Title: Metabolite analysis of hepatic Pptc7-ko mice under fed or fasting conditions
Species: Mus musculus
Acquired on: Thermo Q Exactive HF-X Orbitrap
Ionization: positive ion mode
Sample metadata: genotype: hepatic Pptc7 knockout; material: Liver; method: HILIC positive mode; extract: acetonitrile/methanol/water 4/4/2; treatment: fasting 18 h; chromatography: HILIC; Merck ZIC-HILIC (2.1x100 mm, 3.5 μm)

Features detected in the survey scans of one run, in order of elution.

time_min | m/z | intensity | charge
0.98 | 792.4579 | 3.1e5 | -
0.99 | 79.9902 | 3.0e6 | -
0.99 | 102.0552 | 2.6e6 | 1
0.99 | 198.3079 | 1.9e6 | 1
0.99 | 143.0812 | 7.7e5 | -
0.99 | 197.1193 | 4.6e5 | -
1.00 | 197.9503 | 4.8e5 | -
1.00 | 239.1541 | 3.3e5 | -
1.01 | 790.4506 | 2.1e6 | 1
1.01 | 217.1545 | 6.9e5 | -
1.01 | 729.3958 | 6.3e5 | -
1.01 | 261.1991 | 4.5e5 | -
1.02 | 203.1385 | 1.5e6 | -
1.02 | 388.2530 | 1.4e6 | -
1.02 | 812.5426 | 8.0e5 | -
1.02 | 599.5023 | 6.4e5 | -
1.02 | 393.2092 | 3.4e5 | -
1.02 | 354.2091 | 3.2e5 | -
1.03 | 166.0973 | 3.3e5 | -
1.04 | 238.1468 | 7.0e5 | -
1.04 | 260.1287 | 3.3e5 | -
1.05 | 226.1795 | 7.9e5 | -
1.05 | 444.2245 | 4.0e5 | -
1.05 | 134.0810 | 2.7e6 | 1
1.05 | 139.0500 | 4.3e5 | -
1.08 | 383.1435 | 1.1e6 | 1
1.08 | 520.2697 | 6.7e5 | 1
1.08 | 244.1903 | 6.1e5 | -
1.08 | 289.2481 | 4.2e5 | -
1.08 | 177.0655 | 3.7e6 | 1
1.08 | 154.0496 | 2.2e6 | 1
1.08 | 712.2998 | 9.8e5 | 1
1.08 | 136.0391 | 8.0e5 | -
1.08 | 127.0865 | 5.7e5 | -
1.08 | 414.1736 | 5.5e5 | -
1.08 | 815.5062 | 3.8e5 | 1
1.08 | 245.0586 | 3.8e5 | -
1.08 | 332.2174 | 3.7e5 | -
1.09 | 960.5412 | 1.5e6 | 1
1.09 | 469.3262 | 3.2e5 | -
1.12 | 150.0547 | 6.9e5 | -
1.13 | 247.1147 | 1.1e6 | -
1.13 | 100.0760 | 6.7e5 | -
1.13 | 225.1330 | 3.6e5 | -
1.13 | 432.2795 | 7.8e5 | -
1.13 | 298.1676 | 6.8e5 | -
1.13 | 577.5182 | 5.2e5 | 1
1.13 | 714.5055 | 3.9e5 | -
1.13 | 603.5337 | 3.5e5 | -
1.13 | 332.3155 | 3.3e5 | -
1.14 | 168.0652 | 1.5e6 | -
1.14 | 112.0507 | 7.2e5 | -
1.14 | 183.1125 | 4.1e5 | -
1.14 | 152.9482 | 3.9e5 | -
1.15 | 256.0745 | 5.8e5 | -
1.15 | 602.4039 | 5.1e5 | 1
1.15 | 222.0543 | 3.3e5 | -
1.16 | 222.1154 | 2.6e6 | 1
1.16 | 913.5413 | 1.3e6 | -
1.16 | 664.2967 | 1.2e6 | 1
1.16 | 549.1830 | 1.1e6 | 1
1.16 | 476.3056 | 6.8e5 | -
1.16 | 395.1669 | 6.1e5 | -
1.16 | 268.9979 | 3.5e5 | -
1.16 | 320.1495 | 3.2e5 | -
1.17 | 296.0984 | 3.9e6 | 1
1.17 | 223.1050 | 3.8e5 | -
1.18 | 251.0899 | 4.6e5 | -
1.20 | 181.1067 | 1.3e6 | -
1.20 | 145.9853 | 5.0e5 | -
1.20 | 219.0625 | 4.3e5 | -
1.21 | 392.2113 | 6.3e5 | 1
1.21 | 914.5442 | 4.1e5 | -
1.22 | 421.3164 | 7.6e5 | -
1.22 | 189.1230 | 7.4e5 | -
1.24 | 912.5381 | 2.3e6 | -
1.24 | 460.2683 | 1.1e6 | 1
1.24 | 242.1054 | 5.9e5 | -
1.25 | 288.1490 | 8.5e5 | 1
1.25 | 324.8449 | 4.3e5 | -
1.29 | 520.3321 | 5.4e5 | -
1.29 | 687.4412 | 4.1e5 | -
1.30 | 384.7713 | 1.0e6 | 2
1.30 | 256.8499 | 4.5e5 | 3
1.35 | 694.4946 | 1.1e6 | -
1.35 | 98.0716 | 6.8e5 | -
1.35 | 446.2528 | 6.0e5 | -
1.35 | 731.4901 | 4.6e5 | 1
1.35 | 494.2668 | 3.3e5 | -
1.36 | 496.2720 | 2.9e6 | 1
1.36 | 69.0453 | 2.2e6 | -
1.36 | 558.2463 | 7.3e5 | 1
1.37 | 166.0972 | 4.8e5 | -
1.37 | 357.1987 | 4.7e5 | 1
1.38 | 474.3575 | 3.7e5 | -
1.39 | 154.0860 | 5.6e5 | -
1.40 | 564.3578 | 3.6e5 | -
1.42 | 518.3109 | 6.4e5 | 1
1.42 | 257.9802 | 5.0e5 | -
1.43 | 134.0599 | 6.2e5 | -
1.46 | 172.0399 | 3.4e5 | -
1.46 | 115.0503 | 3.1e5 | -
1.51 | 187.1438 | 4.5e5 | -
1.52 | 167.0925 | 1.1e6 | -
1.52 | 112.0588 | 3.4e5 | -
1.53 | 86.0605 | 6.5e5 | -
1.54 | 104.0709 | 1.1e6 | -
1.56 | 233.1489 | 3.3e5 | -
1.57 | 500.3033 | 3.5e6 | 1
1.57 | 680.4789 | 3.1e6 | 1
1.57 | 482.2929 | 3.0e6 | 1
1.57 | 708.5103 | 2.3e6 | 1
1.57 | 457.1802 | 2.2e6 | 1
1.57 | 544.2671 | 1.6e6 | 1
1.57 | 402.2631 | 9.4e5 | 1
1.57 | 607.3900 | 6.6e5 | 1
1.57 | 150.0581 | 5.8e5 | -
1.57 | 666.4620 | 5.6e5 | -
1.57 | 629.2445 | 3.8e5 | -
1.58 | 113.0711 | 7.0e5 | -
1.58 | 190.0195 | 3.5e5 | -
1.58 | 435.1982 | 3.5e5 | -
1.59 | 148.9931 | 2.1e6 | -
1.59 | 139.9144 | 1.5e6 | -
1.59 | 346.2733 | 5.6e5 | 1
1.59 | 235.9126 | 5.0e5 | -
1.59 | 208.9179 | 4.6e5 | -
1.59 | 164.9670 | 3.7e5 | -
1.59 | 311.2112 | 3.7e5 | -
1.61 | 233.9144 | 5.5e5 | -
1.61 | 192.9441 | 4.5e5 | -
1.61 | 560.2405 | 3.9e5 | 1
1.61 | 224.8918 | 3.4e5 | -
1.62 | 123.9407 | 1.6e6 | -
1.62 | 392.1916 | 6.7e5 | -
1.63 | 307.2008 | 3.4e5 | -
1.64 | 130.1589 | 1.4e6 | -
1.64 | 261.1990 | 6.9e5 | -
1.65 | 517.3298 | 1.1e6 | 1
1.65 | 538.2591 | 6.0e5 | -
1.65 | 140.0816 | 3.8e5 | -
1.65 | 365.1775 | 3.4e5 | -
1.65 | 999.5989 | 3.3e5 | -
1.66 | 130.0862 | 1.2e6 | -
1.66 | 289.2561 | 7.6e5 | -
1.67 | 485.3577 | 2.9e6 | 1
1.67 | 750.5182 | 3.7e5 | -
1.67 | 682.4852 | 3.4e5 | -
1.70 | 285.2531 | 8.8e5 | -
1.70 | 695.4982 | 4.4e5 | -
1.71 | 463.2696 | 9.1e5 | -
1.71 | 478.2615 | 3.6e5 | -
1.71 | 361.2729 | 3.6e5 | -
1.72 | 531.3090 | 2.7e6 | 1
1.72 | 536.2644 | 2.0e6 | 1
1.72 | 210.0613 | 1.5e6 | 1
1.72 | 217.1365 | 5.9e5 | -
1.72 | 434.7792 | 4.2e5 | -
1.72 | 552.2384 | 3.4e5 | -
1.72 | 232.0433 | 3.2e5 | -
1.73 | 291.1407 | 3.4e5 | -
1.75 | 256.8499 | 1.3e6 | 3
1.75 | 245.2219 | 9.1e5 | 1
1.76 | 384.7711 | 2.3e6 | 2
1.76 | 148.0965 | 1.9e6 | -
1.77 | 182.0842 | 2.5e6 | 1
1.77 | 130.0861 | 1.8e6 | -
1.81 | 120.0655 | 2.8e6 | 1
1.83 | 183.0683 | 1.7e6 | 1
1.83 | 205.0501 | 1.1e6 | -
1.89 | 90.0553 | 2.5e6 | -
1.89 | 245.1855 | 8.7e5 | -
1.89 | 206.0656 | 3.5e5 | -
1.90 | 539.2834 | 1.2e6 | -
1.90 | 548.2840 | 9.5e5 | -
1.90 | 116.0706 | 8.9e5 | -
1.90 | 561.2642 | 4.4e5 | -
1.90 | 270.0822 | 3.8e5 | -
1.91 | 796.5260 | 1.6e6 | 1
1.93 | 74.0606 | 9.7e5 | -
1.93 | 549.2873 | 3.1e5 | -
1.94 | 74.0970 | 1.3e6 | -
1.94 | 188.0736 | 5.5e5 | -
1.95 | 498.2875 | 3.0e6 | 1
1.95 | 560.2620 | 1.5e6 | -
1.95 | 444.3827 | 1.0e6 | 1
1.95 | 174.1486 | 6.5e5 | -
1.95 | 760.4404 | 3.3e5 | -
1.95 | 173.0666 | 3.0e5 | -
1.96 | 533.3248 | 2.9e6 | 1
1.96 | 102.0552 | 7.2e5 | -
1.96 | 166.0972 | 5.3e5 | -
1.97 | 142.1225 | 7.8e5 | -
1.97 | 98.0716 | 4.7e5 | -
1.97 | 101.0712 | 3.1e5 | -
1.98 | 79.9902 | 3.1e6 | -
1.98 | 516.2984 | 1.4e6 | 1
1.98 | 81.9883 | 4.4e5 | -
1.98 | 84.0642 | 4.2e5 | -
1.98 | 180.1016 | 3.6e5 | -
